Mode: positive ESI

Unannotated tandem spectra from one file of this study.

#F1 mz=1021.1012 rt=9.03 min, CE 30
<mass>102.4525 102.4636 137.7671 183.8669 188.7769 224.7256 232.9038 303.4904</mass>
<intensity>60 58 70 59 59 67 67 100</intensity>

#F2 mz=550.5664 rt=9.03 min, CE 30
<mass>65.0191 65.9925 68.9960 176.1841 268.2996 271.8286 286.2581 422.7055 432.3446 506.5294 507.5306</mass>
<intensity>20 20 30 21 38 23 21 25 22 100 56</intensity>

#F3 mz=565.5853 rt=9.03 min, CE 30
<mass>59.0611 60.0644 60.0815 506.5300</mass>
<intensity>100 7 4 6</intensity>

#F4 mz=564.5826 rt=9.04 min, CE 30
<mass>59.0610 303.4965</mass>
<intensity>100 3</intensity>

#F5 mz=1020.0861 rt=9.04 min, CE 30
<mass>83.9943 140.8187 334.6651 513.5391 644.3954 743.4391 996.8515</mass>
<intensity>53 57 51 100 66 54 64</intensity>

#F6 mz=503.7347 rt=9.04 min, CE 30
<mass>61.9110 67.9636 94.8734 95.0861 122.1010 138.8869 140.9944 166.9230 259.8356 264.2682 265.2718 436.0219</mass>
<intensity>47 52 49 80 52 49 48 51 48 100 63 58</intensity>

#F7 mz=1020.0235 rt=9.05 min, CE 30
<mass>85.9181 89.8829 123.9402 159.9100 207.9621 247.9319 513.5403 514.5421 627.7242 630.3199 829.8850 860.0059</mass>
<intensity>53 37 38 44 93 39 100 54 46 39 47 46</intensity>

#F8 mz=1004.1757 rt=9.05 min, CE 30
<mass>77.0131 255.7398 391.3784 393.8564 423.2852 547.3526 607.8014</mass>
<intensity>84 92 81 89 100 87 100</intensity>

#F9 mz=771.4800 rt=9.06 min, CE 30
<mass>59.0610</mass>
<intensity>100</intensity>

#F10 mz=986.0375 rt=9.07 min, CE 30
<mass>71.0861 256.2633 268.2997 480.5135 506.5293</mass>
<intensity>3 10 21 100 62</intensity>

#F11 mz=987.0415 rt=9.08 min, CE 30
<mass>69.0706 71.0862 83.0861 85.1016 256.2633 257.2671 268.2999 269.3032 480.5138 481.5172 506.5296 507.5329</mass>
<intensity>5 7 5 4 14 4 26 9 100 80 64 55</intensity>

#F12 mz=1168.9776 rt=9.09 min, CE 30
<mass>97.1015 256.2631 268.2994 327.0774 383.1400 439.2027 495.2652 506.5289 551.3279 607.3904 663.4531</mass>
<intensity>3 5 33 12 20 25 49 100 21 15 41</intensity>
